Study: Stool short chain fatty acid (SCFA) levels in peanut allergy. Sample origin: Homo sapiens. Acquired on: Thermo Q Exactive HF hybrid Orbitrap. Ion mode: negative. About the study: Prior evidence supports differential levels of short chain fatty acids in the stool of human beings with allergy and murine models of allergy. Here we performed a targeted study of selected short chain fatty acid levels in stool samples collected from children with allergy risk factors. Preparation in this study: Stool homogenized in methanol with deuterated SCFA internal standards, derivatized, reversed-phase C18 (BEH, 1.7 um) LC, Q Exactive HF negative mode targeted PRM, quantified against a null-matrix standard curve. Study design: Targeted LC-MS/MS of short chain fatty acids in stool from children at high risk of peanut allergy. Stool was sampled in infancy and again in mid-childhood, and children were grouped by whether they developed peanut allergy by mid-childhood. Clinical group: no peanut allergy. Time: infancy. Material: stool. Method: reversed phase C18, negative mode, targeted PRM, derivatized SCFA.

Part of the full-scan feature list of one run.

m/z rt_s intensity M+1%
492.806 351 4.1e3 -
282.954 351 9.1e3 -
283.947 351 8.2e3 -
174.996 351 7.9e3 -
278.921 351 6.6e3 -
234.934 351 6.2e3 -
332.932 351 6.1e3 -
191.928 351 5.7e3 -
324.943 351 5.5e3 -
314.851 351 5.4e3 -
378.106 351 5.3e3 -
208.960 351 5.0e3 -
222.885 351 4.1e3 -
184.896 351 4.0e3 -
420.841 351 2.0e4 -
196.941 351 1.9e4 -
399.920 351 1.5e4 -
291.865 351 8.8e3 -
429.860 351 7.1e3 -
290.899 351 5.5e3 -
377.844 351 5.0e3 -
373.905 351 4.5e3 -
284.925 351 4.4e3 -
162.982 351 4.4e3 -
316.875 351 3.7e3 -
178.815 352 1.9e4 -
157.871 352 1.3e4 -
265.851 352 8.1e3 -
320.904 352 7.3e3 -
180.923 352 6.7e3 -
182.921 352 6.2e3 -
154.898 352 5.2e3 -
218.970 352 5.0e3 -
207.879 352 4.1e3 -
208.036 352 4.0e3 -
286.970 352 3.8e3 -
250.047 352 1.7e4 -
157.050 352 1.1e4 -
256.921 352 4.6e3 -
191.107 352 4.6e3 -
385.874 352 4.2e3 -
161.045 352 3.6e3 -
252.012 352 1.7e4 -
271.065 352 6.9e3 -
343.894 352 5.9e3 -
155.930 352 5.1e3 -
183.912 352 5.8e3 -
369.861 352 5.4e3 -
164.046 352 4.8e3 -
328.894 352 4.2e3 -
298.887 352 3.6e3 -
156.894 353 8.9e3 -
247.924 353 1.8e4 -
309.880 353 1.3e4 -
204.936 353 3.7e3 -
180.812 353 6.1e3 -
318.875 353 4.7e3 -
276.922 353 3.8e3 -
265.890 353 1.4e4 -
227.038 353 8.9e3 -
217.108 353 4.7e3 -
227.092 353 4.1e3 -
182.921 354 6.2e3 -
187.934 354 5.4e3 -
283.929 354 4.5e3 -
319.888 354 4.3e3 -
254.906 354 4.3e3 -
366.092 354 2.3e4 15
351.095 354 5.8e3 -
342.825 354 4.9e3 -
377.844 354 4.3e3 -
239.935 354 4.2e3 -
255.882 354 3.8e3 -
211.908 354 3.7e3 -
218.934 354 3.6e3 -
288.076 354 7.8e3 -
365.889 354 4.8e3 -
240.126 354 3.8e3 -
215.092 355 5.9e3 -
320.086 355 5.4e3 -
305.089 355 3.9e3 -
201.076 355 4.2e3 -
348.131 355 1.7e4 21
209.918 355 5.8e3 -
315.095 355 5.2e3 -
180.812 355 4.7e3 -
395.909 355 4.5e3 -
294.985 355 4.0e3 -
210.949 355 3.7e3 -
346.116 356 5.8e3 -
171.102 356 4.7e3 -
324.943 356 4.1e3 -
430.928 356 4.0e3 -
276.922 356 4.0e3 -
181.897 356 3.6e3 -
301.918 356 1.6e4 -
219.931 356 4.9e3 -
208.960 356 4.5e3 -
339.908 356 9.4e3 -
166.926 356 8.8e3 -
